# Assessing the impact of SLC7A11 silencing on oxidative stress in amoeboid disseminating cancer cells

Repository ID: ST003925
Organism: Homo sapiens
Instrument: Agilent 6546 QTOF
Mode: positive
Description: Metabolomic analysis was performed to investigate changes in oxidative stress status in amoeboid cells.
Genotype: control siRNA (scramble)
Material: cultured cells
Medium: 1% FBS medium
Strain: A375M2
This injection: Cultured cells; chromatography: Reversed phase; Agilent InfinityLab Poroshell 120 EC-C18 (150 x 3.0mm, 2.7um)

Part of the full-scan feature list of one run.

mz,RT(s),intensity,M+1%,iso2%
127.060,443,1.3e4,-,-
311.054,443,1.3e4,-,-
317.071,443,1.2e4,-,-
143.081,443,1.1e4,-,-
202.016,443,1.1e4,-,-
662.980,443,9.4e3,-,-
299.120,443,7.7e3,-,-
636.944,443,6.6e3,-,-
524.964,443,5.8e3,-,-
493.030,443,5.7e3,-,-
471.039,443,5.4e3,-,-
160.042,443,5.4e3,-,-
700.927,443,5.3e3,-,-
525.190,443,4.5e3,-,-
557.119,443,4.5e3,-,-
142.086,444,1.5e4,-,-
182.099,444,1.5e4,-,-
262.164,444,1.3e4,-,-
153.101,444,1.2e4,-,-
196.125,445,2.4e4,-,-
295.125,445,1.9e4,-,-
186.075,445,5.9e3,-,-
245.098,446,5.8e3,-,-
125.070,446,4.5e3,-,-
228.923,447,5.2e3,-,-
109.004,448,1.6e4,-,-
455.027,448,1.2e4,24,-
160.022,448,7.8e3,-,-
249.079,448,7.5e3,-,-
454.180,448,6.8e3,32,-
285.081,449,2.2e4,-,-
279.072,449,1.3e4,-,-
169.133,449,1.2e4,-,-
184.051,449,7.5e3,-,-
477.008,449,7.1e3,-,-
630.989,449,5.5e3,-,-
442.239,449,5.2e3,-,-
182.057,450,1.6e4,-,-
374.915,450,1.1e4,-,-
243.122,450,1.1e4,-,-
255.107,451,1.0e4,-,-
194.103,451,1.0e4,-,-
296.120,452,5.5e3,-,-
460.984,453,2.4e4,-,-
201.077,453,2.1e4,-,-
214.927,453,1.7e4,-,-
209.101,453,1.4e4,-,-
291.037,453,1.4e4,-,-
636.947,453,7.9e3,-,-
270.058,453,7.9e3,-,-
376.146,453,5.9e3,-,-
658.921,453,5.6e3,-,-
273.118,454,9.9e3,-,-
482.964,454,9.8e3,-,-
330.128,454,8.7e3,-,-
269.066,454,7.2e3,-,-
322.137,454,6.4e3,-,-
219.112,454,5.9e3,-,-
498.930,454,5.5e3,-,-
285.021,455,1.6e4,-,-
209.126,455,1.2e4,-,-
231.132,455,6.7e3,-,-
144.065,455,4.7e3,-,-
160.075,456,1.7e4,-,-
206.047,456,7.4e3,-,-
154.085,456,5.8e3,-,-
122.096,457,2.1e4,-,-
236.087,457,6.6e3,-,-
469.139,457,5.6e3,-,-
325.186,457,5.3e3,-,-
200.138,458,1.5e4,-,-
254.185,458,1.1e4,-,-
186.057,458,1.0e4,-,-
155.117,458,1.0e4,-,-
197.989,458,9.8e3,-,-
198.962,458,5.6e3,-,-
445.006,458,4.6e3,-,-
658.929,458,4.6e3,-,-
155.081,459,1.3e4,-,-
124.075,459,7.9e3,-,-
153.995,459,7.8e3,-,-
183.112,459,7.6e3,-,-
282.892,459,7.0e3,-,-
203.055,459,6.0e3,-,-
255.108,459,5.1e3,-,-
286.175,460,6.5e3,-,-
243.133,460,6.1e3,-,-
127.072,461,8.0e3,-,-
102.943,461,6.8e3,-,-
246.934,462,1.5e4,-,-
372.609,462,5.5e3,-,-
485.355,462,4.8e3,-,-
780.742,462,4.5e3,-,-
744.211,463,1.1e4,29,15
766.194,463,7.6e3,-,-
227.138,463,5.9e3,-,-
236.909,463,5.3e3,-,-
180.929,464,2.1e4,-,-
117.930,464,1.4e4,-,-
169.096,464,1.1e4,-,-
197.923,464,6.7e3,-,-
273.143,465,8.6e3,19,-
240.169,465,8.1e3,-,-
304.095,465,5.5e3,-,-
470.965,465,4.9e3,-,-
326.868,465,4.7e3,-,-
295.125,466,1.4e4,-,-
448.983,466,1.2e4,-,-
109.942,466,1.0e4,-,-
319.025,466,9.0e3,-,-
302.891,466,8.9e3,-,-
397.206,466,6.8e3,30,-
396.885,466,5.8e3,-,-
418.866,466,5.3e3,-,-
624.944,466,5.0e3,-,-
200.091,467,1.0e4,-,-
456.826,467,9.9e3,-,-
126.936,468,1.4e4,-,-
146.972,468,7.5e3,-,-
118.947,468,7.1e3,-,-
298.869,469,1.6e4,-,-
218.054,469,1.1e4,-,-
186.112,469,8.6e3,-,-
304.886,469,7.1e3,-,-
116.088,469,5.4e3,-,-
176.979,470,6.6e3,-,-
233.890,470,5.2e3,-,-
266.926,470,5.1e3,-,-
379.233,471,7.0e3,-,-
302.194,471,6.2e3,-,-
396.898,472,8.1e3,-,-
136.930,472,8.1e3,-,-
278.905,472,7.1e3,-,-
414.839,472,6.7e3,-,-
394.851,472,5.8e3,-,-
325.186,473,1.2e4,28,-
183.112,473,9.6e3,-,-
155.081,473,5.8e3,-,-
652.971,473,5.5e3,-,-
642.737,473,5.0e3,-,-
224.885,473,4.8e3,-,-
122.069,473,4.7e3,-,-
320.851,473,4.6e3,-,-
196.124,474,1.6e4,-,-
198.073,474,1.2e4,-,-
242.131,474,7.0e3,-,-
198.962,474,4.8e3,-,-
142.086,475,2.4e4,12,-
455.027,475,2.1e4,16,-
285.081,475,1.9e4,17,-
169.133,475,1.3e4,-,-
477.008,475,9.7e3,-,-
279.064,475,8.0e3,-,-
630.990,475,7.6e3,-,-
325.069,475,7.2e3,-,-
264.114,475,6.2e3,-,-
492.976,475,6.2e3,-,-
167.081,476,1.7e4,15,-
503.209,476,9.0e3,47,-
266.111,476,7.9e3,-,-
153.102,476,6.3e3,-,-
186.075,476,5.0e3,-,-
279.072,476,4.8e3,-,-
102.091,476,4.8e3,-,-
168.065,476,4.5e3,-,-
304.096,477,5.0e3,-,-
468.280,478,1.4e4,31,-
165.030,479,9.7e3,-,-
465.163,479,6.5e3,-,-
307.099,479,4.6e3,-,-
210.049,480,2.1e4,15,-
313.222,480,1.0e4,-,-
423.959,480,7.2e3,-,-
148.075,480,7.2e3,-,-
245.185,480,7.2e3,-,-
366.007,480,6.6e3,-,-
593.905,480,6.6e3,-,-
104.049,480,6.6e3,-,-
545.074,480,6.0e3,-,-
234.060,480,5.5e3,-,-
218.107,480,4.6e3,-,-
401.977,481,2.4e4,14,-
369.110,481,1.2e4,-,-
364.018,481,1.1e4,25,33
417.943,481,1.1e4,-,-
577.939,481,1.1e4,18,-
331.164,481,1.0e4,-,-
101.038,481,9.6e3,-,-
117.057,481,9.4e3,-,-
555.959,481,7.9e3,-,-
250.038,481,6.7e3,-,-
386.000,481,6.3e3,-,-
599.919,481,6.1e3,-,-
567.054,481,5.8e3,-,-
440.860,481,5.6e3,-,-
391.092,481,5.6e3,-,-
200.091,482,6.9e3,-,-
449.222,482,5.6e3,-,-
342.049,482,5.1e3,-,-
106.064,482,4.7e3,-,-
